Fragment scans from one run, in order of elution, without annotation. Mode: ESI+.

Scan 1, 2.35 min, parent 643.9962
641.4481 850
641.0106 999
621.8093 283
603.0317 298
602.0234 940
592.0419 343
561.5327 432
553.7202 283
531.1237 254
519.0713 477
473.9896 403
454.7336 254
453.9436 254
436.9513 313
406.8914 283
364.7504 477
325.8947 268
288.0079 283
286.0199 283
280.9184 537
266.9514 239
226.9159 358
125.9930 343

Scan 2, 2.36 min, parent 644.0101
644.0132 999
641.5106 92
641.0109 122
639.8353 32
639.0995 32
636.8450 43
634.0855 34
622.0297 38
609.0765 45
605.1915 68
602.0231 119
597.2469 47
551.6484 40
545.7772 57
540.0176 40
529.1049 34
504.7658 45
479.9722 54
477.7591 32
438.9242 50
437.9153 32
437.1146 43
400.3257 38
356.8975 57
352.8977 36
313.9352 41
276.9895 32
269.0400 43

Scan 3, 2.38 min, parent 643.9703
641.5027 480
641.3813 221
640.9751 324
633.6914 363
605.7452 221
602.0450 999
601.8494 337
594.9967 324
579.9493 221
578.9953 273
567.2247 337
552.7334 234
520.9548 298
518.6789 221
508.1283 324
489.9847 506
459.1375 234
404.7837 234
386.7975 493
371.9614 324
364.8154 350
356.1903 259
311.2210 273
294.8965 234
290.9521 285
271.0281 363
189.0175 208

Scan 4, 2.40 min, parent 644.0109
644.0108 999
641.5067 177
641.0143 126
607.7119 60
602.0296 109
585.2413 45
582.0285 38
573.6919 43
561.9904 55
541.9976 38
528.9929 36
521.7743 49
512.8938 36
497.9988 49
492.0605 49
485.7402 34
465.2260 41
463.9975 75
433.1063 47
428.9510 57
339.9438 38
299.0833 38
265.9444 51
254.9254 55
247.9306 83
229.8700 57
199.2259 62
132.0731 75

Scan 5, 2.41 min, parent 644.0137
644.0057 999
642.1436 64
641.5226 73
641.4832 73
641.0246 227
637.9853 55
620.9719 55
619.2177 46
603.0243 66
602.0239 101
596.8638 57
589.8555 57
586.9175 51
585.8448 48
582.0090 48
542.9269 55
520.9848 53
477.9897 48
440.9861 73
392.0256 48
375.0075 55
337.9767 46
332.9323 44
281.9267 55
252.8772 62
250.9732 66
218.2754 90
83.0216 44

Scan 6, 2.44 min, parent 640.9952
640.9952 999
639.1954 164
635.6888 149
605.7222 164
602.0172 559
601.9352 127
566.4734 224
546.9722 209
546.8896 239
544.7770 134
536.7906 171
535.3023 201
523.1764 194
512.9669 149
502.2067 149
467.7126 171
455.9454 157
419.8909 186
391.7427 164
367.8441 171
363.8870 127
351.9561 231
310.8031 194
300.9901 194
269.0707 239
251.9248 261
246.9255 239
157.0007 246

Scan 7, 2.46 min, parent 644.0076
644.0151 999
642.1432 82
641.0082 135
640.9478 89
619.6953 48
604.0399 48
602.5258 48
602.0298 109
580.9676 52
554.2701 67
535.1843 59
532.8237 48
528.9627 80
518.0021 56
492.7387 63
453.7601 48
445.0183 54
442.8116 46
435.0335 65
395.9716 61
392.9747 52
364.8345 72
330.8673 54
308.9960 63
228.9790 96
170.9718 56
164.9300 59
130.9559 59

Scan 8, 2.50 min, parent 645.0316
645.0315 999
642.9977 228
641.4969 190
641.0070 324
630.8486 228
627.2247 257
604.6376 352
602.0054 162
581.2031 409
568.2407 257
549.1664 181
530.8572 190
512.1339 228
482.2831 181
465.8955 305
420.9998 181
388.2897 257
378.8157 266
372.8284 324
359.0339 162
356.0099 305
355.2097 209
342.9189 171
277.0537 200
260.9247 219
220.9917 152
199.0423 333
172.9612 171

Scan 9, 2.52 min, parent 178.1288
172.9521 516
159.0041 303
153.0470 202
120.0535 269
119.0507 999

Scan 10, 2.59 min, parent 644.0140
644.0115 999
641.4243 64
641.0015 158
639.9711 85
617.9744 67
606.9057 73
603.1806 52
602.0198 289
597.9208 97
586.8090 64
540.0170 97
455.9879 73
422.8728 73
415.2928 82
350.8457 55
350.7569 64
292.0908 64
289.9437 58
266.9184 73
248.9807 70
228.9006 52
160.9621 64
136.0786 64

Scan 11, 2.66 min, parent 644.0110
644.0090 999
641.0113 217
638.2031 53
630.9597 67
625.2261 48
623.9022 53
619.1442 44
616.8760 53
603.0289 84
602.0192 183
600.0371 57
597.1528 50
578.7992 67
551.6615 46
540.0096 74
508.1302 63
505.7023 63
480.4487 86
477.9884 55
447.0501 63
360.0097 50
350.9855 53
344.9530 44
324.8873 59
259.0124 90
228.9133 50
178.8902 65
172.9859 63

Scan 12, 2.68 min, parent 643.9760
641.9509 545
641.9118 318
641.4814 741
641.0126 439
622.0242 469
614.8732 318
613.8688 348
602.0158 999
596.2295 242
569.4830 318
560.7961 257
530.8685 318
484.9726 378
478.9688 272
449.8308 257
428.7169 363
393.8944 272
344.9444 333
330.9489 393
330.9162 393
294.9798 318
271.2650 530
250.8162 242
250.0229 409
246.9267 484

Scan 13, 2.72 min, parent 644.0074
644.0072 999
642.0103 52
641.0071 225
627.9202 66
602.0203 162
573.0728 50
550.9963 40
533.0331 57
526.8674 35
523.9731 70
522.0037 39
496.2274 85
481.8997 70
472.0679 50
455.9877 37
448.3751 59
446.9634 55
410.8269 40
393.9663 37
371.9768 48
362.8755 46
339.8889 39
338.9539 75
288.9368 50
250.8915 42
243.9328 48
225.9907 37
129.9040 64

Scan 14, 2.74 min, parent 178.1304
175.1187 341
172.9532 266
161.0618 417
154.9686 354
149.0146 367
120.0319 455
119.0491 999
91.0566 961
90.9315 430

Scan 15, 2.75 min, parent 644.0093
644.0187 999
641.4741 55
641.0054 191
626.1120 52
622.0423 55
602.0139 119
561.9985 52
550.9657 50
549.3817 72
541.9830 50
522.0034 105
466.8263 57
461.4566 48
458.8407 62
413.9690 57
378.9578 52
365.4379 64
360.9700 52
339.2191 79
333.1577 48
314.8509 64
289.9541 72
254.9221 76
236.9435 60
229.1000 67
227.9271 79
208.9484 48
179.0132 81

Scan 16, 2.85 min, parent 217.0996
217.1018 999
212.9549 88
199.0231 54
176.0988 65
167.0248 45
140.0721 62

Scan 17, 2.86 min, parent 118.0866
118.0862 999
91.9644 55

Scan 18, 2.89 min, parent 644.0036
644.0127 999
641.4683 89
641.0929 73
640.9973 216
628.0635 57
602.0193 316
585.8725 51
581.8911 57
577.9252 54
571.5132 67
562.0142 57
549.9706 73
548.2368 46
545.0251 62
535.2405 95
534.8046 46
518.0520 65
479.9318 49
473.7793 73
452.9883 43
435.7737 62
415.1359 135
388.3195 46
387.2589 73
316.9570 70
274.9330 76
233.0259 65
153.0674 65

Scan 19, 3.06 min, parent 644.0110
644.0142 999
641.9969 102
641.4855 69
641.0027 235
606.8934 77
602.0188 237
595.0942 91
571.1860 72
559.0099 75
552.0034 99
549.0968 97
546.6942 108
536.7329 66
517.0869 69
505.1125 80
479.9848 83
448.9224 66
375.9549 83
361.0338 63
337.9844 61
300.9814 69
277.0102 83
256.0026 108
232.0617 83
230.9103 72
223.9363 94
222.9659 61
212.0191 77

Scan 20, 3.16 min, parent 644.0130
644.0053 999
642.2194 63
642.0112 80
641.0988 49
640.9937 150
638.2040 87
622.0445 74
594.8836 49
564.1061 51
541.7917 68
535.0547 47
510.9924 55
485.3181 55
432.9010 44
394.7807 59
385.7737 63
370.9898 51
351.8737 44
346.9665 51
338.7016 66
328.9350 51
316.9077 51
263.0730 47
256.0439 68
224.9370 53
222.8850 49
178.1269 44
175.0264 53

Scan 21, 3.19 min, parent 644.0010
644.0078 999
642.0082 57
641.5151 233
641.0408 119
640.9926 69
602.0120 166
601.5306 87
592.7380 99
583.0088 87
549.9215 62
539.1224 79
520.8518 59
513.9498 62
512.9797 62
500.8999 72
476.0102 74
470.9795 59
439.9754 59
436.2694 62
402.7715 69
385.2033 57
314.0410 57
304.8579 55
254.9860 62
242.8770 97
237.1223 57
224.9769 82
216.1167 59

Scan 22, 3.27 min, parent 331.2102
331.2092 999
329.1968 129
306.9241 26
298.8679 32
294.9123 46
281.0788 40
272.8691 52
231.0344 26
215.9859 45
201.0173 25
158.9319 38
149.1246 35
99.1165 28

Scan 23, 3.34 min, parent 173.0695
167.9519 292
154.9435 307
152.0736 661
149.9405 999
146.9974 338
137.0925 523
131.9902 415
125.0696 369
112.0914 338

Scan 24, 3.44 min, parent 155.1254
155.1254 999
136.0884 289
132.0182 172
131.0029 258
119.9577 203
113.9663 156
99.0320 211
95.0926 211
83.0516 211

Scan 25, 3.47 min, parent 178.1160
167.0729 365
167.0185 412
159.9789 396
159.1076 333
154.9434 460
146.9571 460
123.1164 380
119.0456 999
117.0664 333
91.0545 602
85.1007 539

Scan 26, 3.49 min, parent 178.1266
178.1228 999
167.0187 83
154.9422 78
133.0656 86
119.0499 211
114.9632 172
91.0515 128
84.0839 64

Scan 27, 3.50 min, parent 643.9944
641.9945 906
641.5206 388
640.9985 999
619.8719 426
618.9599 333
604.0435 647
603.0231 314
602.0267 740
597.9812 444
531.0860 611
521.7866 333
458.0482 444
456.0733 388
455.0521 426
451.8114 370
413.0176 296
396.6702 426
393.9783 333
384.9091 444
349.9626 388
346.1688 333
263.1569 352
214.9121 426
207.9798 500
136.0751 555

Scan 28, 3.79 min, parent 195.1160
195.1160 999
190.9546 72
185.9571 41
184.1093 92
181.1165 107
170.9702 64
164.9764 56
154.9386 64
152.9523 61
149.9615 51
149.0529 41
136.0820 64
135.0411 56
133.0732 64
107.0474 95
89.0585 89
85.9451 51

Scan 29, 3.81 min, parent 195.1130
195.1155 999
193.1005 67
177.0994 78
163.0396 92
137.0423 104
136.0452 84
135.0457 76
125.0350 134
121.0960 56
112.9432 56
109.0684 76
92.9672 76
89.0592 45

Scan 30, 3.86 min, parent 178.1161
172.9364 320
160.9846 600
153.9550 520
119.0497 999
118.9414 720
114.9725 320
92.0559 640

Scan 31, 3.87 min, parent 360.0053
358.1818 615
346.8719 500
341.2217 461
332.1371 999
328.7021 519
323.1641 461
314.1903 404
313.2013 442
312.9485 346
302.1498 308
292.8723 384
262.8602 384
225.8879 480
197.0146 423
183.0271 538
172.1191 730
163.0768 788
121.0995 404
84.0787 461

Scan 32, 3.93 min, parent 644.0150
644.0074 999
641.0133 135
640.9784 72
639.3889 80
636.0183 107
635.9327 99
635.8361 77
602.0191 83
582.9646 135
573.7036 83
558.5043 107
539.9384 102
446.2627 66
439.0110 149
385.8294 80
374.9005 116
355.1125 69
355.0444 74
276.9457 83
271.0540 69
258.0233 83
257.0938 83
230.1022 77
181.1061 77
149.0950 88
131.0865 66
100.0486 96
86.0986 72

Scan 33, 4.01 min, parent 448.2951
448.2954 999
445.0161 291
436.8354 375
411.1307 250
388.7680 281
384.0045 187
377.6967 208
337.1914 187
331.2140 250
331.0090 208
320.9557 198
305.1142 187
303.1614 166
268.9135 260
264.9395 208
217.9727 271
204.0670 198
181.0375 260
165.0947 219
141.1624 260
128.9539 271
126.0900 385
118.0774 395
80.9461 229

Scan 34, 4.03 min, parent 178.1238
178.1244 999
137.9659 51
120.0505 65
119.0501 181
100.9950 137

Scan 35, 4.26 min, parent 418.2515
403.3477 687
399.0371 624
392.8776 718
371.2326 624
309.2082 531
302.1636 780
274.9456 624
255.1043 999
248.9727 812
244.8816 999
188.9744 749
175.0628 749
162.9974 593
151.1517 967
115.0079 656
80.9477 718

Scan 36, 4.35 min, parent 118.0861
118.0877 999
85.0073 92
76.9277 46

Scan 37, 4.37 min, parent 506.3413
506.3371 999
504.2645 69
502.9653 143
496.2186 78
462.7663 74
447.2680 82
363.0374 78
321.8850 121
321.0439 86
270.9352 95
256.8800 78
249.1455 95
244.9478 82
238.0418 99
219.1021 112
186.9990 134
185.1094 104
154.9869 82
129.0990 117
115.0778 130

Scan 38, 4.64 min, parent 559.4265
559.4268 920
557.5471 191
542.4185 651
542.3875 628
541.3853 988
531.0129 269
517.1841 236
505.2905 393
502.1348 359
483.3398 236
482.7991 213
436.9882 191
413.1122 236
412.0763 269
351.8512 325
349.2542 236
326.8814 202
309.2307 269
299.8642 202
291.2242 303
291.1689 281
240.1318 348
233.9574 236
233.1769 303
192.8895 438
177.1265 236
175.1317 673
117.0918 999

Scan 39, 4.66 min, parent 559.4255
556.2545 104
543.4032 254
542.4114 225
541.3930 566
513.1790 104
494.5493 92
484.2741 166
449.2444 112
436.1476 100
390.2654 191
367.2545 83
342.0682 100
309.2203 333
291.2178 204
284.8810 121
273.1662 92
242.0771 104
233.1784 279
196.8969 83
188.0993 100
176.1358 183
175.1338 420
146.0970 154
131.0871 117
126.0578 92
117.0900 999
115.0740 100
99.0789 100

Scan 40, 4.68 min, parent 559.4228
559.4243 502
542.4045 318
541.3922 999
539.5566 125
483.3479 76
449.1976 94
427.9501 125
426.7302 81
399.1355 116
389.2322 134
375.1714 76
371.2378 72
349.2086 107
309.2337 85
302.0150 72
291.2205 269
268.9711 224
251.1806 161
247.0381 103
233.1740 560
175.1357 202
174.9975 184
173.1224 125
119.0858 116
117.0897 596

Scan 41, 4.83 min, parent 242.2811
240.1962 666
230.1533 589
223.2177 589
218.9813 999
199.0471 768
197.1543 768
187.0040 461
183.1315 845
181.1525 589
91.9836 692

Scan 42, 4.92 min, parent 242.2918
209.1212 699
208.0164 824
186.2222 400
182.9159 599
181.1551 999
123.1193 599
121.0987 749

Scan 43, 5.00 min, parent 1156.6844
1156.6896 999
1138.6779 182
1104.7346 91
1041.9911 101
1032.1918 93
946.5104 205
945.5187 371
859.4870 99
752.4487 104
670.4301 145
670.3819 114
669.4121 169
602.3696 135
601.3415 156
557.3320 169
556.3390 114
538.3184 221
488.2780 156
443.2482 153
442.2643 106
440.2552 104
425.2396 241
397.2491 200
338.2051 96
310.2095 101
212.1627 278
184.1696 166
131.1182 99

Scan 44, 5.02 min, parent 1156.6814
946.5238 654
945.5136 345
928.5118 239
859.4791 387
858.4958 274
801.4630 260
669.4185 661
615.3619 239
601.3580 514
560.3689 232
556.3345 408
539.3124 380
538.3443 359
538.3135 310
493.2880 324
488.2719 338
484.2658 253
443.2469 626
425.2379 999
415.2591 436
410.2093 288
371.1972 274
338.2024 345
281.1930 239
241.1115 274
232.0878 288
229.1419 246
212.1638 598

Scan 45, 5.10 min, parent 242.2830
242.2863 999
225.0976 33
165.0737 36
163.0241 38
85.1029 67

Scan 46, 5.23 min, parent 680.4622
680.4615 999
677.4986 74
663.4713 69
661.9656 42
658.9204 39
622.0419 96
617.9792 59
516.9753 52
508.5242 47
492.8586 47
490.7337 52
470.2922 54
371.1567 64
366.1657 57
348.0061 42
335.6702 69
320.7468 76
308.2978 67
302.1521 47
276.9957 47
273.9921 89
265.2396 52
253.1416 81
239.8176 67
238.9383 44
233.1373 79
180.1046 49
143.0033 64

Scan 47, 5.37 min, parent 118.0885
118.0868 999
94.9458 100

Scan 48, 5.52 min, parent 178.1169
167.0305 510
120.0552 408
119.0496 999
98.9721 489
91.0552 408

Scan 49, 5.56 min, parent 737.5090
737.4985 999
735.9478 34
735.3737 28
733.4893 48
721.5153 31
718.6443 33
718.4961 25
701.3704 27
697.0560 34
604.4123 31
559.2047 25
528.2959 25
523.0180 28
490.8741 25
437.1898 25
432.8553 36
400.9993 32
373.2456 28
367.1512 34
307.1302 38
291.2200 32
275.1864 32
272.9645 27
249.9618 31
199.1868 29
181.0988 41
169.0935 27
161.1371 41

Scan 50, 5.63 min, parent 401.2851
401.2855 999
399.2699 168
378.0038 131
375.9404 64
366.9976 201
357.1327 49
341.2871 52
340.2014 55
271.9354 116
268.0251 70
221.9283 88
204.9688 55
203.9562 107
173.0103 76
151.9809 94
128.0540 58
115.9594 79
103.0391 82
99.9277 134

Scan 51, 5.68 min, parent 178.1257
119.0491 897
91.0544 999

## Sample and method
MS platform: maXis
Study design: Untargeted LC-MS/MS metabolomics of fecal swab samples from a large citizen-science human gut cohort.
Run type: blank
Project: AmericanGut3K dataset
